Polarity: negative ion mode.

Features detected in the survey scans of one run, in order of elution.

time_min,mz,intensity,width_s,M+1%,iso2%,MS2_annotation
6.87,473.207,7.1e6,7,22,7,
6.88,87.002,4.0e7,8,-,-,
6.88,315.120,1.6e7,5,13,-,C13H19N2O7-
6.88,819.426,1.0e7,3,40,12,
6.88,328.152,8.0e6,5,15,-,
6.91,227.104,1.6e7,5,10,-,
6.92,87.002,9.3e7,3,-,-,
6.92,86.006,2.8e7,3,-,-,
6.92,241.119,2.5e7,4,13,-,C11H17N2O4-
6.92,341.045,7.2e6,3,21,-,
6.93,158.974,3.2e8,4,3,4,
6.93,115.920,1.3e8,5,-,-,
6.93,116.928,8.9e7,5,-,-,
6.93,100.933,6.8e7,5,-,-,
6.93,132.923,5.1e7,4,-,-,
6.93,159.975,4.0e7,4,11,-,
6.93,99.925,3.2e7,5,2,4,
6.93,116.920,2.1e7,4,9,18,
6.93,156.980,1.9e7,4,3,4,
6.93,117.928,1.4e7,4,9,-,
6.93,101.933,1.2e7,4,6,-,
6.93,117.935,1.0e7,5,-,-,
6.93,113.925,9.7e6,4,-,-,
6.95,91.003,2.6e7,12,-,-,
6.95,151.039,8.1e6,6,10,-,C8H7O3-
6.96,112.985,1.3e8,3,4,1,
6.96,316.948,4.9e7,2,7,-,
6.96,248.960,4.7e7,2,5,-,
6.96,303.051,4.0e7,6,17,2,
6.96,384.935,2.9e7,2,7,-,
6.96,180.972,2.5e7,2,4,-,
6.96,452.923,2.3e7,2,-,-,
6.96,520.910,1.8e7,2,-,-,
6.96,588.897,1.4e7,2,-,-,
6.96,656.885,7.4e6,2,-,-,
6.97,177.019,9.1e6,5,11,-,
6.97,207.066,3.2e7,4,14,-,Ethyl caffeate; C11H12O4 [M-H]-
6.97,181.050,1.8e7,5,11,-,C9H9O4-
6.98,287.056,2.5e7,5,17,2,
6.98,233.043,7.9e6,4,10,7,C9H10O3 [M-H+HCOONa]-
6.99,165.055,4.1e7,9,12,-,
6.99,131.070,2.7e7,9,7,-,C6H11O3-
6.99,285.041,1.2e7,6,16,-,
6.99,178.050,1.1e7,6,11,-,C9H8NO3-
7.00,329.233,4.8e7,7,20,2,
7.00,301.036,2.2e7,8,17,-,
7.00,187.097,9.3e6,6,10,-,C9H15O4-
7.00,202.108,8.7e6,4,10,-,C9H16NO4-
7.01,85.003,4.6e7,14,-,-,
7.01,227.104,2.6e7,3,11,-,
7.04,87.002,2.9e7,4,-,-,
7.04,86.006,8.7e6,4,-,-,
7.05,116.927,6.8e7,3,-,-,
7.05,100.933,2.4e7,3,-,-,
7.05,99.925,2.4e7,3,-,-,
7.05,144.923,2.3e7,3,-,-,
7.05,132.923,1.6e7,3,-,-,
7.05,117.928,1.1e7,3,9,17,
7.06,118.923,1.4e7,3,-,-,
7.10,85.003,5.5e7,13,-,-,
7.10,89.023,1.2e7,11,-,-,
7.12,190.928,1.2e7,19,3,-,
7.29,85.003,3.3e7,9,-,-,
7.45,91.003,3.8e7,36,-,-,
7.47,85.003,2.5e7,7,-,-,
7.62,85.003,3.1e7,6,-,-,
7.70,85.003,2.1e7,5,-,-,
7.80,91.003,3.9e7,23,-,-,
7.80,85.003,2.0e7,2,-,-,
7.80,315.120,8.5e6,4,15,-,C13H19N2O7-
7.82,241.119,2.0e7,7,13,6,C11H17N2O4-
7.82,89.023,1.5e7,47,-,-,
7.83,303.051,1.2e7,7,17,3,
7.84,329.233,3.3e7,6,22,2,
7.84,85.003,2.4e7,4,-,-,
7.84,165.055,1.9e7,7,13,-,C9H9O3-
7.89,85.003,2.2e7,2,-,-,
